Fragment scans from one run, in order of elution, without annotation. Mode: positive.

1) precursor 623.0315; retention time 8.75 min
Product m/z:
269.9378; 287.9464; 289.9442; 329.9576; 331.9521; 351.9599; 353.9580; 373.9633; 393.9705; 395.9655; 413.9759; 415.9713; 455.9875; 457.9852; 475.9930; 477.9895; 478.9891; 540.0066; 541.0085; 558.0176; 559.0250; 623.0325
Abund:
5; 4; 6; 4; 13; 8; 5; 5; 21; 4; 13; 15; 18; 7; 22; 37; 4; 100; 11; 32; 4; 98

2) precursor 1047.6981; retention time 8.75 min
Product m/z:
240.0610; 393.2222; 449.2525; 473.2399; 505.2765; 561.3342; 587.3508; 601.3394; 615.3444; 629.3675; 633.3588; 715.4756; 731.4810; 745.4435; 745.4761; 785.4912; 786.4854; 873.5686; 875.5870; 876.5868; 1045.6688; 1047.6948
Abund:
20; 19; 28; 20; 21; 22; 20; 26; 27; 25; 23; 21; 25; 19; 19; 21; 23; 20; 71; 43; 32; 100

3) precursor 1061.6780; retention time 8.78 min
Product m/z:
181.0522; 195.0992; 249.1090; 251.1275; 309.1274; 317.2099; 365.1558; 393.2201; 477.2430; 575.3588; 599.3518; 617.3621; 629.3663; 643.3829; 673.3939; 685.4003; 687.4438; 701.3849; 801.4820; 889.5742; 973.5887; 1061.6787
Abund:
33; 27; 27; 21; 26; 27; 27; 26; 25; 25; 26; 61; 24; 25; 24; 26; 35; 28; 31; 26; 35; 100

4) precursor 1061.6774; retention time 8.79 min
Product m/z:
249.1133; 251.1254; 335.2210; 365.1556; 377.2314; 465.2413; 477.2459; 517.2767; 587.3583; 599.3524; 605.3662; 617.3590; 618.3699; 684.3799; 685.3966; 687.4406; 755.4663; 756.4761; 889.5647; 973.5753; 974.5767; 1061.6791
Abund:
30; 31; 27; 34; 30; 23; 26; 30; 33; 36; 26; 56; 25; 23; 24; 25; 28; 23; 24; 31; 24; 100

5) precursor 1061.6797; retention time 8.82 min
Product m/z:
240.0602; 249.1110; 265.1451; 393.2220; 587.3564; 599.3554; 601.3710; 603.3516; 617.3699; 629.3698; 631.3749; 683.3788; 685.4000; 687.4407; 701.3917; 755.4726; 773.4782; 801.4724; 802.4894; 889.5653; 973.5919; 1061.6771
Abund:
29; 35; 28; 50; 29; 34; 28; 33; 97; 37; 26; 35; 38; 38; 37; 27; 39; 38; 29; 41; 26; 100

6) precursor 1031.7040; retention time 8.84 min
Product m/z:
181.0478; 405.2223; 531.3233; 545.3347; 573.3356; 629.3654; 643.3809; 699.4500; 717.4516; 719.4656; 739.4734; 741.4597; 755.4708; 769.4866; 783.5011; 813.4731; 853.5807; 871.5889; 943.6100; 944.6169; 945.6247; 1031.6997
Abund:
16; 21; 14; 13; 14; 21; 14; 13; 16; 14; 13; 14; 14; 16; 22; 19; 15; 20; 94; 59; 21; 100

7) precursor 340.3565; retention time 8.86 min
Product m/z:
96.0895; 107.0900; 112.1147; 144.1435; 147.1151; 151.0746; 177.0455; 180.1047; 243.1416; 256.2654; 264.2754; 265.2656; 284.3193; 338.3025; 338.3402; 338.3813; 340.3560
Abund:
1; 2; 3; 2; 2; 2; 2; 1; 1; 3; 3; 1; 1; 2; 5; 4; 100

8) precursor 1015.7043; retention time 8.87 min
Product m/z:
265.1399; 275.1998; 277.2132; 431.2514; 449.2469; 555.3244; 559.3594; 601.3748; 641.3810; 685.3794; 701.4727; 741.4884; 797.4853; 837.5023; 867.5700; 868.5670; 885.5637; 925.5974; 927.6095; 928.6282; 1013.6964; 1015.7068
Abund:
18; 21; 20; 17; 17; 17; 16; 20; 19; 26; 18; 25; 29; 27; 17; 32; 28; 42; 70; 31; 26; 100

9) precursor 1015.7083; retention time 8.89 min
Product m/z:
181.0440; 265.1382; 317.2069; 335.2218; 531.3301; 589.3585; 655.3556; 685.4095; 701.4684; 727.5005; 773.4884; 797.4766; 885.5668; 907.6176; 925.6085; 926.5961; 927.6166; 928.6307; 997.6981; 1012.6956; 1013.6949; 1015.7110
Abund:
19; 22; 31; 22; 21; 25; 19; 20; 21; 19; 20; 22; 26; 19; 57; 21; 100; 23; 22; 24; 42; 99

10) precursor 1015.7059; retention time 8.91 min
Product m/z:
253.0655; 317.2068; 335.2213; 503.2550; 505.2740; 617.3627; 629.3641; 672.4920; 701.4610; 717.4608; 727.4734; 743.4752; 755.4780; 797.4982; 869.6111; 871.5751; 909.6044; 925.6097; 927.6225; 928.6277; 1013.6915; 1015.7105
Abund:
18; 21; 35; 19; 19; 19; 19; 19; 19; 18; 21; 21; 20; 23; 20; 18; 19; 27; 100; 35; 38; 97

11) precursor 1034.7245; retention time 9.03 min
Product m/z:
277.2149; 335.2163; 405.2262; 505.2773; 573.3747; 589.3397; 590.3411; 602.3644; 603.3454; 618.3705; 729.4569; 743.4680; 769.4917; 770.4849; 859.5929; 860.5976; 903.5710; 904.5923; 1030.6985; 1031.7131; 1032.6959; 1034.7212
Abund:
19; 19; 25; 19; 19; 45; 23; 24; 18; 32; 20; 41; 22; 50; 20; 22; 43; 19; 25; 24; 19; 100

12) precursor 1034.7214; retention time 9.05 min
Product m/z:
405.2104; 547.3243; 587.3521; 589.3393; 601.3349; 603.3414; 613.3311; 631.3613; 725.4606; 743.4763; 757.4883; 769.4788; 770.4803; 773.4469; 853.5772; 859.5794; 873.6172; 903.5807; 904.5930; 1031.7058; 1032.7059; 1034.7157
Abund:
21; 30; 35; 38; 25; 31; 21; 24; 21; 46; 25; 22; 37; 30; 22; 27; 30; 97; 45; 46; 34; 100

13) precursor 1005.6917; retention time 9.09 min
Product m/z:
317.2104; 333.2060; 377.2661; 447.2396; 629.4323; 643.4520; 645.4691; 661.4615; 673.4666; 685.4647; 687.4725; 699.4921; 757.5018; 811.5563; 811.5921; 812.5771; 845.5804; 846.5781; 847.5907; 859.5837; 917.5979; 1005.6889
Abund:
11; 11; 9; 9; 10; 11; 14; 9; 10; 15; 13; 10; 10; 11; 10; 9; 18; 15; 12; 9; 20; 100

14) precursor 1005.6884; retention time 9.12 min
Product m/z:
185.1331; 227.1307; 277.2218; 333.2061; 449.2453; 462.3736; 489.3545; 628.4799; 661.4594; 683.4932; 685.4843; 687.4933; 699.4888; 716.4680; 741.5284; 811.5740; 845.5564; 845.5941; 846.5863; 859.5941; 971.6905; 1005.6890
Abund:
12; 16; 14; 21; 15; 14; 12; 15; 20; 15; 12; 14; 17; 19; 14; 22; 32; 24; 12; 17; 17; 100

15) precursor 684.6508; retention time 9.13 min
Product m/z:
109.1039; 252.2687; 253.2716; 254.2841; 264.2675; 265.2558; 266.2598; 270.2798; 282.2784; 283.2830; 300.2526; 300.2886; 301.2913; 318.3005; 384.3810; 385.3906; 648.6320; 649.6266; 666.6382; 667.6386; 668.6516; 684.6594
Abund:
3; 11; 2; 4; 56; 19; 3; 7; 100; 23; 4; 42; 10; 6; 9; 2; 13; 7; 35; 11; 3; 3

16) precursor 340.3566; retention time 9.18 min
Product m/z:
338.3308; 340.3568
Abund:
1; 100

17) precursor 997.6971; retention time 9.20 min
Product m/z:
247.1314; 335.2199; 557.3417; 597.3795; 629.3682; 667.4517; 669.4019; 681.4044; 693.4033; 725.4793; 739.4743; 740.4925; 751.4752; 757.4806; 763.4738; 764.4827; 781.4860; 782.4883; 891.6021; 909.6035; 910.6094; 997.6930
Abund:
47; 55; 34; 34; 77; 27; 74; 30; 32; 37; 56; 29; 26; 47; 34; 28; 100; 53; 30; 70; 48; 57

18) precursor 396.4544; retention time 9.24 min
Product m/z:
109.1040; 135.1198; 145.1064; 147.1219; 156.1770; 159.1166; 177.1073; 195.1177; 200.2435; 211.1421; 228.2687; 256.3025; 272.2926; 284.2907; 284.3325; 295.3001; 310.3500; 328.3558; 362.3383; 380.4193; 394.3682; 396.4537
Abund:
7; 3; 4; 7; 3; 4; 3; 4; 5; 5; 6; 3; 8; 10; 7; 4; 4; 4; 3; 5; 6; 100

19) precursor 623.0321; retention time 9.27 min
Product m/z:
269.9370; 287.9475; 289.9426; 290.9278; 291.9355; 331.9526; 333.9504; 351.9603; 353.9582; 393.9705; 395.9640; 413.9748; 415.9723; 455.9886; 457.9835; 475.9937; 477.9890; 478.9866; 540.0052; 541.0103; 558.0166; 623.0328
Abund:
5; 4; 7; 5; 5; 12; 4; 6; 6; 22; 5; 13; 13; 23; 6; 25; 36; 5; 100; 11; 35; 95

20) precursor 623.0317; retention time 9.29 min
Product m/z:
269.9360; 287.9472; 289.9451; 329.9590; 331.9536; 333.9488; 349.9631; 351.9587; 353.9551; 393.9702; 395.9650; 413.9771; 415.9727; 455.9873; 457.9819; 475.9932; 477.9899; 540.0052; 541.0079; 558.0170; 559.0196; 623.0321
Abund:
5; 5; 8; 5; 15; 6; 5; 11; 6; 27; 6; 16; 18; 22; 7; 26; 47; 100; 14; 37; 5; 91

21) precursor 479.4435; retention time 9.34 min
Product m/z:
109.1039; 149.1311; 161.1132; 177.0166; 179.1382; 179.1872; 189.1670; 231.0403; 282.2990; 358.9757; 366.3711; 431.4268; 438.4334; 477.3906; 479.4431
Abund:
6; 5; 5; 4; 4; 6; 5; 5; 5; 5; 5; 4; 4; 4; 100

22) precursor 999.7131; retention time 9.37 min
Product m/z:
335.2196; 429.2582; 433.2507; 445.2504; 475.2691; 487.2666; 505.2797; 605.3738; 639.3900; 669.4092; 711.4754; 727.4924; 729.4928; 739.4776; 757.4903; 823.5391; 824.5386; 893.6149; 894.6409; 911.6243; 912.6337; 999.7220
Abund:
17; 18; 22; 26; 17; 19; 31; 17; 22; 17; 18; 18; 22; 26; 25; 50; 19; 32; 18; 100; 67; 50

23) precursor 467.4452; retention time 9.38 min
Product m/z:
95.0885; 97.1054; 105.0734; 109.1031; 111.1194; 119.0878; 121.1047; 123.1196; 133.1037; 135.1198; 137.0983; 137.1344; 147.1190; 149.1357; 151.1154; 161.1354; 163.1509; 175.1509; 189.1607; 193.1587; 413.4104; 431.4235
Abund:
45; 50; 40; 94; 30; 77; 53; 46; 100; 50; 48; 45; 96; 42; 52; 67; 25; 51; 63; 53; 70; 31

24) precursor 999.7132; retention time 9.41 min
Product m/z:
335.2183; 405.2284; 445.2570; 617.3474; 629.3604; 630.3609; 685.4612; 686.4727; 699.4568; 700.4428; 717.4616; 718.4586; 729.4534; 739.4731; 757.4846; 781.4763; 851.5599; 852.5572; 869.5879; 911.6230; 912.6273; 999.7206
Abund:
28; 31; 25; 24; 53; 33; 29; 32; 37; 32; 32; 37; 24; 30; 35; 41; 36; 27; 37; 100; 58; 62

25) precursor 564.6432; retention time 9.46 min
Product m/z:
105.0745; 109.1052; 123.0415; 123.0706; 123.1278; 146.0777; 177.1664; 191.0704; 252.2621; 252.2849; 256.3117; 265.1120; 269.7187; 282.2788; 283.2806; 284.3297; 310.3154; 475.3764; 562.3983; 562.4486; 562.6410; 564.6419
Abund:
1; 1; 1; 1; 1; 1; 1; 1; 1; 1; 1; 1; 1; 2; 1; 1; 2; 1; 1; 1; 1; 100

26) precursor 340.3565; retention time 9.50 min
Product m/z:
95.0915; 97.1037; 98.1006; 109.1023; 155.1629; 196.2072; 284.2928; 294.3141; 296.1508; 308.3284; 322.3452; 323.3477; 324.3585; 340.3563
Abund:
2; 2; 2; 1; 1; 1; 1; 1; 1; 1; 13; 3; 1; 100

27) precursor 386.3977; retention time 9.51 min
Product m/z:
212.2366; 213.1181; 282.2841; 282.3149; 283.3145; 284.3296; 285.3369; 296.3022; 296.3346; 297.3255; 300.3251; 301.3287; 328.3582; 338.3714; 339.3733; 340.3865; 368.3553; 368.3941; 370.2032; 383.4126; 384.3990; 384.4482
Abund:
4; 4; 8; 97; 9; 87; 18; 4; 11; 4; 100; 22; 5; 19; 12; 6; 5; 8; 4; 7; 29; 6

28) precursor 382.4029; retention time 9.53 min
Product m/z:
137.0663; 145.1090; 170.2012; 209.0707; 212.2032; 279.1293; 282.3017; 285.2480; 338.3812; 340.3579; 340.3917; 341.3579; 380.3969; 382.4029
Abund:
5; 8; 5; 5; 5; 5; 5; 5; 26; 12; 22; 10; 5; 100

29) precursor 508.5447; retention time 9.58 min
Product m/z:
121.1031; 124.0847; 139.1125; 147.1163; 251.0865; 254.2486; 256.2307; 256.2603; 284.2936; 300.3063; 335.1343; 338.3857; 340.3977; 355.2139; 356.3871; 357.3917; 368.4012; 391.1634; 505.3125; 505.3710; 506.3477; 508.5424
Abund:
4; 2; 1; 2; 2; 2; 1; 10; 9; 1; 1; 2; 2; 1; 7; 2; 2; 1; 2; 2; 2; 100

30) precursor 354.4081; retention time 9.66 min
Product m/z:
113.0615; 172.1187; 181.0940; 289.0986; 290.9382; 306.2743; 336.3594; 338.3383; 352.3642; 354.4070
Abund:
2; 2; 2; 2; 2; 2; 2; 2; 2; 100

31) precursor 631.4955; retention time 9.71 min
Product m/z:
282.1603; 362.1884; 418.2507; 419.2485; 474.3127; 475.3174; 476.3126; 530.3730; 531.3787; 532.3831; 586.4345; 587.4378; 588.4318; 629.5447
Abund:
2; 4; 28; 7; 100; 33; 4; 51; 23; 3; 33; 14; 3; 2

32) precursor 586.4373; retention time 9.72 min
Product m/z:
108.0818; 119.0564; 274.2834; 306.1273; 327.3324; 342.2228; 362.1860; 363.1895; 418.2506; 419.2533; 455.9792; 474.2078; 474.3142; 475.3170; 475.9892; 476.3067; 530.3820; 531.3228; 531.3797; 532.3778; 558.0222; 586.4390
Abund:
2; 2; 3; 7; 2; 3; 19; 3; 51; 16; 4; 3; 100; 35; 2; 5; 29; 4; 10; 3; 9; 7

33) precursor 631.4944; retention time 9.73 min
Product m/z:
249.1858; 266.9623; 303.1905; 320.2264; 325.2385; 356.0651; 361.2954; 362.1903; 418.2542; 419.2605; 474.2233; 474.3105; 475.3201; 476.3190; 530.2888; 530.3726; 531.3803; 532.3849; 586.4381; 587.4465; 588.4204; 594.4351
Abund:
3; 3; 3; 4; 3; 4; 3; 4; 22; 5; 3; 100; 18; 5; 3; 45; 20; 3; 20; 7; 3; 3

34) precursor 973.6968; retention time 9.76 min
Product m/z:
195.0692; 263.1233; 333.2058; 461.3566; 629.4909; 630.4974; 661.4838; 673.4736; 687.4908; 714.4881; 725.5013; 755.5416; 795.5737; 801.5786; 813.5893; 814.5984; 885.6046; 886.5260; 886.6212; 887.6227; 939.7022; 973.6924
Abund:
12; 12; 13; 15; 12; 17; 19; 12; 16; 13; 24; 12; 13; 12; 26; 18; 100; 15; 62; 14; 13; 37

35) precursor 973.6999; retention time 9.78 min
Product m/z:
173.1179; 335.2194; 377.2638; 645.4692; 661.4676; 683.4789; 700.4910; 701.4962; 725.5158; 726.4926; 739.5181; 740.5291; 741.5223; 795.5909; 811.5953; 813.5923; 814.5870; 885.6088; 886.6146; 887.6130; 939.6863; 973.7004
Abund:
16; 27; 15; 17; 38; 18; 18; 20; 44; 26; 26; 16; 20; 33; 17; 27; 18; 100; 62; 25; 20; 52

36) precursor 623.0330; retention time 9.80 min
Product m/z:
204.9723; 287.9541; 289.9424; 291.9388; 331.9557; 333.9487; 349.9662; 351.9597; 352.9442; 353.9532; 393.9719; 413.9746; 415.9713; 455.9856; 457.9834; 475.9925; 477.9885; 540.0065; 541.0084; 558.0137; 559.0124; 623.0327
Abund:
5; 5; 10; 6; 13; 5; 5; 13; 6; 6; 35; 16; 18; 17; 6; 24; 43; 100; 13; 36; 6; 92

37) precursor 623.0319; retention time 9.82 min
Product m/z:
269.9369; 287.9472; 289.9408; 291.9373; 311.9488; 329.9602; 331.9511; 351.9576; 373.9622; 393.9693; 395.9635; 413.9752; 415.9729; 455.9849; 457.9795; 475.9907; 477.9879; 493.9991; 540.0057; 541.0081; 558.0124; 623.0321
Abund:
5; 8; 8; 7; 5; 6; 10; 4; 5; 27; 6; 15; 17; 15; 7; 19; 37; 5; 100; 12; 28; 89

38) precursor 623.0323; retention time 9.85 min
Product m/z:
247.9332; 289.9421; 290.9268; 291.9423; 309.9496; 331.9545; 333.9519; 351.9612; 353.9607; 373.9637; 393.9706; 413.9722; 415.9722; 455.9860; 457.9809; 475.9934; 477.9880; 478.9850; 540.0048; 541.0090; 558.0148; 623.0320
Abund:
6; 12; 10; 5; 9; 18; 6; 10; 7; 7; 31; 18; 20; 23; 6; 22; 48; 6; 100; 15; 41; 89

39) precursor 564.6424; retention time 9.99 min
Product m/z:
149.0591; 165.0917; 178.0885; 181.0581; 182.0543; 209.1140; 237.1139; 256.2963; 282.2766; 283.2396; 296.3318; 300.3015; 312.3613; 322.2239; 340.3784; 381.1929; 465.4205; 561.3786; 561.4826; 562.5860; 562.6254; 564.6425
Abund:
1; 1; 1; 1; 1; 1; 2; 2; 1; 1; 1; 2; 1; 1; 1; 1; 1; 1; 1; 1; 2; 100

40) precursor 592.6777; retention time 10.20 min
Product m/z:
117.9607; 125.1023; 133.9743; 179.1403; 227.2870; 277.1498; 284.3294; 310.2622; 310.3077; 341.3921; 375.1878; 379.2382; 576.4572; 589.4247; 590.6503; 592.6736
Abund:
4; 3; 4; 3; 3; 4; 4; 3; 3; 7; 4; 3; 4; 3; 17; 100

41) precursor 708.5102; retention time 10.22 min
Product m/z:
439.2020; 440.2055; 495.2640; 496.2695; 497.2737; 551.3279; 552.3303; 553.3387; 607.3914; 608.3936; 609.3975; 663.4552; 664.4545; 665.4585
Abund:
15; 5; 92; 24; 5; 100; 32; 9; 83; 34; 7; 46; 23; 5

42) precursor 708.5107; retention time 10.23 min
Product m/z:
383.1389; 439.2021; 440.2054; 495.2643; 496.2675; 497.2712; 551.3271; 552.3307; 553.3343; 607.3906; 608.3948; 609.3967; 663.4543; 664.4577; 665.4595
Abund:
2; 16; 4; 91; 27; 4; 100; 37; 7; 81; 34; 8; 46; 21; 5

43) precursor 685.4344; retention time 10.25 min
Product m/z:
685.4341
Abund:
100

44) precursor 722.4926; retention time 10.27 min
Product m/z:
439.2035; 440.2050; 495.2648; 496.2683; 497.2714; 551.3277; 552.3320; 553.3310; 607.3909; 608.3942; 609.3978; 663.4540; 664.4582; 685.4360; 686.4417
Abund:
8; 2; 52; 15; 2; 56; 19; 4; 41; 16; 3; 20; 10; 100; 5

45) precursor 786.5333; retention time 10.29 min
Product m/z:
122.0976; 123.0923; 124.0895; 125.0855; 126.0904; 439.2007; 495.2670; 496.2688; 551.3321; 552.3300; 607.3896; 608.3969; 663.4545; 664.4572; 665.4822
Abund:
2; 7; 100; 18; 2; 3; 21; 7; 22; 8; 12; 6; 11; 2; 2

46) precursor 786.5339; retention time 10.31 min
Product m/z:
123.0937; 124.0893; 125.0869; 439.2033; 495.2656; 496.2820; 551.3268; 552.3261; 553.3452; 607.3970; 608.3960; 663.4492; 720.6491
Abund:
10; 100; 13; 3; 12; 5; 8; 7; 2; 10; 4; 7; 6

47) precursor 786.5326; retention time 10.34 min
Product m/z:
100.1177; 118.0795; 122.0963; 123.0944; 124.0887; 125.0825; 126.0870; 137.0618; 215.0269; 275.1401; 287.2698; 411.3763; 495.2607; 496.2689; 551.3271; 552.3226; 607.3788; 663.4474; 664.4612; 720.6575; 721.6373; 783.5349
Abund:
5; 4; 4; 9; 100; 17; 4; 4; 4; 5; 4; 6; 7; 7; 19; 4; 10; 10; 4; 20; 14; 4

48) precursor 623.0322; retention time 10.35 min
Product m/z:
204.9759; 227.9644; 274.9290; 289.9407; 290.9286; 329.9524; 331.9561; 333.9470; 349.9771; 351.9599; 391.9763; 393.9701; 395.9655; 413.9742; 415.9765; 455.9856; 475.9912; 477.9925; 540.0071; 541.0045; 558.0144; 623.0276
Abund:
7; 7; 7; 17; 6; 7; 17; 8; 7; 8; 7; 35; 8; 15; 17; 21; 23; 69; 100; 16; 45; 95

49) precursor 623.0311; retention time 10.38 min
Product m/z:
245.9276; 289.9477; 290.9256; 331.9537; 351.9580; 352.9492; 373.9626; 391.9704; 393.9721; 413.9769; 415.9739; 455.9835; 457.9778; 475.9976; 477.9884; 478.9805; 540.0073; 541.0025; 558.0153; 559.0259; 621.4220; 623.0314
Abund:
8; 12; 9; 19; 12; 7; 10; 10; 19; 20; 27; 25; 16; 14; 39; 8; 100; 14; 34; 8; 9; 100

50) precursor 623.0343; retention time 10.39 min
Product m/z:
247.9308; 289.9485; 311.9567; 329.9537; 331.9469; 349.9577; 351.9559; 353.9568; 393.9699; 395.9706; 413.9751; 415.9728; 455.9850; 457.9837; 475.9990; 477.9826; 520.0002; 540.0063; 541.0007; 558.0170; 621.4147; 623.0328
Abund:
8; 12; 8; 10; 19; 9; 24; 11; 25; 8; 19; 25; 35; 16; 27; 38; 10; 100; 8; 23; 12; 92

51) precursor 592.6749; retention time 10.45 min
Product m/z:
135.0841; 138.0673; 268.1621; 281.0520; 284.3282; 307.2421; 310.3199; 311.3178; 362.3024; 551.0014; 572.4379; 590.6571; 592.6720
Abund:
3; 3; 4; 3; 5; 3; 4; 5; 3; 4; 3; 12; 100

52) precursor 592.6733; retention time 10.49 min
Product m/z:
99.0822; 175.0914; 235.2153; 267.2722; 284.3316; 295.1565; 310.3074; 340.3928; 361.1866; 520.2968; 589.4449; 590.6599; 592.6712
Abund:
5; 6; 5; 5; 10; 5; 5; 9; 4; 4; 5; 14; 100

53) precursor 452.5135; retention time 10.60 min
Product m/z:
112.1154; 134.1149; 187.0455; 187.0802; 191.1118; 200.2355; 211.2166; 228.2341; 229.2345; 254.1130; 254.2920; 267.1122; 284.2891; 284.3337; 324.3259; 340.3877; 450.2159; 450.2491; 450.4662; 450.5091; 452.5144
Abund:
8; 6; 5; 6; 5; 9; 4; 5; 5; 4; 4; 5; 6; 7; 6; 5; 6; 4; 5; 10; 100

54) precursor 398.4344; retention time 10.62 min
Product m/z:
105.0672; 118.9795; 142.1577; 238.1307; 265.1030; 282.3108; 284.3303; 285.3211; 296.3285; 300.3202; 310.3419; 328.3579; 329.3470; 340.4067; 396.4548
Abund:
5; 5; 5; 4; 4; 9; 13; 6; 5; 5; 32; 14; 5; 4; 100

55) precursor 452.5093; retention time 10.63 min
Product m/z:
158.9667; 176.0710; 189.0062; 193.0020; 200.1970; 223.1049; 233.0493; 263.1658; 267.1297; 333.2388; 340.3568; 390.3733; 405.9715
Abund:
51; 45; 62; 63; 100; 44; 55; 55; 46; 49; 46; 55; 50

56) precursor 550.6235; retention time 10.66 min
Product m/z:
107.0530; 167.0661; 263.0656; 272.2919; 296.3287; 297.3364; 298.3501; 318.1318; 420.4136; 452.4896; 489.3628; 507.1883; 547.4816
Abund:
29; 30; 34; 34; 76; 35; 100; 30; 31; 32; 26; 28; 27

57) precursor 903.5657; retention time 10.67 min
Product m/z:
460.2224; 461.2296; 492.2475; 493.2548; 505.2221; 519.2390; 520.2466; 521.2493; 533.2513; 548.2733; 549.2795; 575.2585; 576.2706; 593.2767; 606.2834; 607.2877; 608.2869; 635.2841; 885.5596; 886.5541; 887.5643; 903.5650
Abund:
15; 6; 19; 8; 9; 22; 86; 26; 8; 11; 8; 10; 6; 12; 86; 29; 10; 12; 10; 14; 12; 100

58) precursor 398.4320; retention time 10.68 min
Product m/z:
99.9670; 119.0922; 179.1063; 197.1150; 209.0738; 213.0420; 219.0285; 269.9358; 282.3172; 283.2563; 284.3252; 296.3279; 310.3463; 338.3690; 379.3116; 396.4538; 398.4366
Abund:
11; 11; 6; 7; 9; 7; 6; 6; 11; 7; 11; 7; 12; 7; 17; 100; 12

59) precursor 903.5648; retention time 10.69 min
Product m/z:
460.2247; 461.2276; 492.2503; 493.2492; 505.2213; 519.2372; 520.2465; 521.2510; 533.2528; 548.2776; 575.2682; 593.2765; 594.2799; 606.2836; 607.2856; 635.2871; 636.2952; 703.3478; 885.5540; 886.5650; 887.5649; 903.5655
Abund:
21; 9; 24; 8; 16; 29; 100; 29; 7; 15; 14; 14; 6; 74; 29; 18; 7; 6; 8; 20; 10; 83

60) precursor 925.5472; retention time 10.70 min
Product m/z:
527.2052; 537.2313; 538.2275; 539.2418; 541.2188; 542.2274; 543.2401; 544.2551; 551.2584; 552.2421; 569.2491; 570.2547; 597.2595; 598.2532; 627.2593; 628.2653; 629.2664; 907.5298; 908.5341; 922.0137; 923.0206; 925.5579
Abund:
23; 10; 13; 21; 22; 89; 21; 13; 18; 14; 10; 11; 29; 13; 56; 100; 29; 46; 28; 20; 11; 85

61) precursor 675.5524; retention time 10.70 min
Product m/z:
163.1516; 175.1519; 189.1603; 217.2006; 219.0628; 249.1220; 274.1129; 301.1058; 340.4004; 343.2218; 383.2366; 577.4429; 675.5554
Abund:
3; 3; 3; 3; 3; 3; 3; 3; 3; 3; 3; 3; 100

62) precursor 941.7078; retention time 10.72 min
Product m/z:
240.0633; 317.2086; 335.2173; 541.3881; 629.4872; 630.4762; 684.4987; 701.4924; 702.5066; 713.4946; 740.5981; 753.5372; 765.5187; 766.5333; 782.5229; 835.6082; 836.6017; 853.6224; 854.6254; 855.6325; 924.6951; 941.7151
Abund:
12; 18; 11; 24; 12; 15; 16; 11; 13; 14; 14; 10; 39; 20; 11; 28; 19; 100; 51; 14; 13; 17

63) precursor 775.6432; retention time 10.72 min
Product m/z:
123.1163; 145.1024; 197.0326; 201.0435; 252.0876; 293.2125; 387.1621; 399.3932; 439.3763; 516.2935; 533.4267; 549.4749; 567.0336; 773.6055; 775.6412
Abund:
3; 3; 3; 3; 3; 3; 3; 3; 4; 3; 3; 3; 3; 8; 100

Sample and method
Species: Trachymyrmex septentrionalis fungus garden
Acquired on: maXis
Extract: dichloromethane:methanol 2:1
Time: day 0
Treatment: untreated (dry)
Material: fungus garden
Data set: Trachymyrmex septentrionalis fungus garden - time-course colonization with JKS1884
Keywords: Fungal garden, Ants, Trachymyrmex septentrionalis, Fungus-growing ants, Trichoderma sp.
